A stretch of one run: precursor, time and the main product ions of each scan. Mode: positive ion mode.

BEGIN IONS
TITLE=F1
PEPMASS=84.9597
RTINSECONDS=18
82.0138 6
84.9598 999
END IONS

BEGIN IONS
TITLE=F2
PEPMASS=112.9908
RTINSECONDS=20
75.0099 356
76.0079 61
76.0121 54
84.0151 999
85.0129 165
85.0173 137
93.0203 295
94.0226 44
112.9909 92
END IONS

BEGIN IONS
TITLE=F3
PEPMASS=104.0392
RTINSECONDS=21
75.0099 447
76.0264 631
82.0263 202
84.0150 999
85.0133 50
85.0315 178
91.0314 42
93.0202 241
95.0340 41
END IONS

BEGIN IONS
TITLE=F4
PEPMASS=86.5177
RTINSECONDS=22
75.0099 683
84.0151 999
END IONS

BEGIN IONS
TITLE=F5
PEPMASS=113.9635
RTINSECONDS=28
86.0601 171
90.9477 999
91.0573 53
97.1011 47
108.9582 210
113.9636 329
END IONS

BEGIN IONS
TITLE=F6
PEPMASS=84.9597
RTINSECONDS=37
84.9598 999
85.0284 57
85.0397 120
85.0473 52
85.0590 64
85.0648 50
85.0763 106
85.0808 32
85.0845 27
END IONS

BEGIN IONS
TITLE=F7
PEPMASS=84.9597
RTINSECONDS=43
84.9598 999
85.0286 55
85.0397 116
85.0472 53
85.0589 34
85.0649 44
85.0761 90
85.0804 18
85.0847 19
END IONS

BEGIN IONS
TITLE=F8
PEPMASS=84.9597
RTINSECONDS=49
84.9598 452
85.0287 26
85.0398 68
85.0474 40
85.0761 999
END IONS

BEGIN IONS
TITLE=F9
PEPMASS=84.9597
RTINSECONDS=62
84.9598 999
85.0285 81
85.0397 109
85.0475 53
85.0761 358
END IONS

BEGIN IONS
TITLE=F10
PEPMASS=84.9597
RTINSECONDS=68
84.9598 999
85.0285 53
85.0397 65
85.0473 46
85.0649 25
85.0761 115
END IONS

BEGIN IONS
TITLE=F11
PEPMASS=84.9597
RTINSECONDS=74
78.9931 6
84.9597 999
END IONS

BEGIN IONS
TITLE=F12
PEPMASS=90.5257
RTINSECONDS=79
79.0180 999
88.0044 66
88.0232 381
END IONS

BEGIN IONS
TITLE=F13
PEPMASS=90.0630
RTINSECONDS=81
79.0180 999
87.0040 220
88.0232 348
90.0631 91
END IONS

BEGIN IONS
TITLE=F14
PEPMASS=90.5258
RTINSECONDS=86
79.0181 999
88.0043 102
88.0232 507
END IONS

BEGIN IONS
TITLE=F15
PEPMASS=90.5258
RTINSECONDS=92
79.0180 999
88.0232 458
END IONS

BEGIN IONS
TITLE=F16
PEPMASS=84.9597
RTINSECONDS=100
84.9598 999
85.0285 41
85.0397 86
85.0478 47
85.0649 39
85.0761 122
85.0842 43
END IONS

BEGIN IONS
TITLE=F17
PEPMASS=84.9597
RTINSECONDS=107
84.9598 999
85.0285 53
85.0397 108
85.0479 39
85.0646 15
85.0761 105
85.0841 21
END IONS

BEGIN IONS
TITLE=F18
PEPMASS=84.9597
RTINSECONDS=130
84.9597 999
85.0286 37
85.0397 101
85.0478 53
85.0648 35
85.0761 120
85.0840 17
END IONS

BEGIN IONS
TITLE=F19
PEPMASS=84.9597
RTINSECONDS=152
79.1082 10
84.9598 999
END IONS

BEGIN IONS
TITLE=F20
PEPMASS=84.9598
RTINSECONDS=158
79.0666 9
84.9598 999
END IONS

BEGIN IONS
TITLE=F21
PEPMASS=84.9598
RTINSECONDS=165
84.9598 999
85.0286 18
85.0397 105
85.0648 18
85.0762 113
85.0843 22
END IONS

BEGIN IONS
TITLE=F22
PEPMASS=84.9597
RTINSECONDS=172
84.9598 999
85.0285 57
85.0398 115
85.0476 22
85.0651 59
85.0761 117
85.0840 18
END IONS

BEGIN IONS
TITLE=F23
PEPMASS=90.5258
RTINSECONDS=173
79.0181 999
88.0233 538
END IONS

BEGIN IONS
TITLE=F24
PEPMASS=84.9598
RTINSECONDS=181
84.9598 999
85.0283 31
85.0397 89
85.0476 26
85.0648 68
85.0762 139
85.0842 26
END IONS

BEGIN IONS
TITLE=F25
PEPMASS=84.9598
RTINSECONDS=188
84.9598 999
85.0285 27
85.0399 115
85.0477 21
85.0650 48
85.0761 122
END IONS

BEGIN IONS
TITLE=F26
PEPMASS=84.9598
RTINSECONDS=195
84.9598 999
85.0285 21
85.0398 100
85.0650 18
85.0760 103
END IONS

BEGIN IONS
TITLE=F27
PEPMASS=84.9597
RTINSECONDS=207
84.9598 999
85.0286 58
85.0397 121
85.0474 24
85.0762 165
85.0843 23
END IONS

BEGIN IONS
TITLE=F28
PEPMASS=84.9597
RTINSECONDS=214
75.0851 16
80.9159 17
84.9598 999
END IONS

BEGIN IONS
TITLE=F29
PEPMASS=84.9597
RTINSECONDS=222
82.1124 16
84.9598 999
END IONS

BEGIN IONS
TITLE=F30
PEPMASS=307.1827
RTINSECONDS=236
113.0596 999
114.0630 933
115.0641 507
116.0672 327
END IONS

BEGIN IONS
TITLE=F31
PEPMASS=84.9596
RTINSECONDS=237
84.9598 999
85.0286 178
85.0397 439
85.0479 164
85.0762 466
END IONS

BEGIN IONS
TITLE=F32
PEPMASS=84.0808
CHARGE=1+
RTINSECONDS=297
82.0243 40
84.0809 999
END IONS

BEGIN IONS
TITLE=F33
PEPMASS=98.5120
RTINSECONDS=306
82.0288 145
87.0041 999
90.9476 205
END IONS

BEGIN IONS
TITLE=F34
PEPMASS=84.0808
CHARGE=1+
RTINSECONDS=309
78.8450 34
84.0809 999
END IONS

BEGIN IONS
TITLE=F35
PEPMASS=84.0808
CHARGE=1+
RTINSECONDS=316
84.0444 999
84.0558 150
84.0808 689
END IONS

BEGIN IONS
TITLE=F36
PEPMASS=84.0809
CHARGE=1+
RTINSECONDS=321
77.9117 40
84.0809 999
END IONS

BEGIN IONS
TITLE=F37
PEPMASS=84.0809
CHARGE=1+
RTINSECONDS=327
84.0446 999
84.0557 135
84.0809 563
END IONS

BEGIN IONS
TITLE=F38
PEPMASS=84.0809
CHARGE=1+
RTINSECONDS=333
84.0445 999
84.0559 151
84.0809 568
END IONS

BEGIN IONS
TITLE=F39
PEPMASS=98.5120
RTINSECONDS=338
82.0293 177
87.0041 999
87.9891 161
90.9478 258
END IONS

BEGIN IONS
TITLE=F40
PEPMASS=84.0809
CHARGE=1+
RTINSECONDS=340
75.4208 37
84.0809 999
END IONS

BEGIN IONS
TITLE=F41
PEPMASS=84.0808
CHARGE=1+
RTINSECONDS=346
84.0445 999
84.0556 177
84.0808 602
END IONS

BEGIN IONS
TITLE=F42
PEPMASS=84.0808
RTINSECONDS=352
79.8688 35
84.0808 999
END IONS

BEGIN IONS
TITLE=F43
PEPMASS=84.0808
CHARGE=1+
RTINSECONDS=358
84.0445 999
84.0559 171
84.0639 127
84.0809 705
END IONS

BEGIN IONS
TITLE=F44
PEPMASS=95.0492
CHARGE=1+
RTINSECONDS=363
77.7781 16
95.0492 999
END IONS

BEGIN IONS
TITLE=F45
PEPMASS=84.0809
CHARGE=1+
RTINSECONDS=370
84.0446 999
84.0558 200
84.0638 129
84.0809 788
END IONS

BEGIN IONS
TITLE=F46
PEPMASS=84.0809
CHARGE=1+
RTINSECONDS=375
76.8812 32
84.0809 999
END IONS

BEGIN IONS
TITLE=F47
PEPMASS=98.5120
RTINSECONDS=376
81.0451 579
81.0699 531
82.0288 473
87.0042 999
END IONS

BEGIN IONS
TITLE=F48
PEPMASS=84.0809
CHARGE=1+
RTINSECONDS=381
79.8801 42
84.0808 999
END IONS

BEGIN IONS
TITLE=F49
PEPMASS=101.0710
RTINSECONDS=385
101.0271 29
101.0343 117
101.0711 999
101.1077 28
101.1155 35
END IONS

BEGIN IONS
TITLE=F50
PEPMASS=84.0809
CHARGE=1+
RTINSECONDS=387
84.0446 717
84.0560 293
84.0639 142
84.0809 999
END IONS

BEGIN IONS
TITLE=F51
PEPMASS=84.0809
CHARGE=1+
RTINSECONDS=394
84.0446 718
84.0558 275
84.0638 137
84.0809 999
END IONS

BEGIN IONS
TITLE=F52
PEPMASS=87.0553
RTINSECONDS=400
87.0553 999
87.0632 267
87.0917 188
87.0999 44
END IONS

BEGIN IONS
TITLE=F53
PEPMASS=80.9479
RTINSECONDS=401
79.0544 160
80.9480 999
END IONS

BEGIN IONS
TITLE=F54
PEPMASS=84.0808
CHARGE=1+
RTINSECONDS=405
84.0445 542
84.0556 307
84.0639 153
84.0808 999
END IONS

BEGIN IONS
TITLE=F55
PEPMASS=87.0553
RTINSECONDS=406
87.0554 999
87.0636 127
87.0917 114
END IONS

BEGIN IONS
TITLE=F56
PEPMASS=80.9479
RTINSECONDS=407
80.9480 999
81.0449 823
81.0527 152
81.0698 82
END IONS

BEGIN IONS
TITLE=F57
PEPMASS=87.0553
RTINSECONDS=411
87.0553 999
87.0630 165
87.0917 112
87.0999 20
END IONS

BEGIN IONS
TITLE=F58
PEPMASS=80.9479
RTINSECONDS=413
79.0544 82
80.9479 999
END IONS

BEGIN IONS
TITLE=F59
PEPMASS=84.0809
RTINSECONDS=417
84.0444 380
84.0558 337
84.0638 143
84.0809 999
END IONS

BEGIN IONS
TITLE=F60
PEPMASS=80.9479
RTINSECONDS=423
79.0542 47
80.9481 999
END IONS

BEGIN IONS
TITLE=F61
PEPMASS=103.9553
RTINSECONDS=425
77.0546 143
86.0601 999
86.0966 348
END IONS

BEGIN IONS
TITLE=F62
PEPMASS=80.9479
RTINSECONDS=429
80.9480 999
81.0449 717
81.0529 169
81.0700 65
END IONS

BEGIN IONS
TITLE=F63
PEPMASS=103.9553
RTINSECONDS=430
86.0601 999
86.0965 246
103.9555 214
END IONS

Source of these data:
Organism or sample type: Homo sapiens
Acquired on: Q Exactive
This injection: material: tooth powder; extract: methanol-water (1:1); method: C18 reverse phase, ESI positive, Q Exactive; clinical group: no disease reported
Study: phase2 1000 teeth
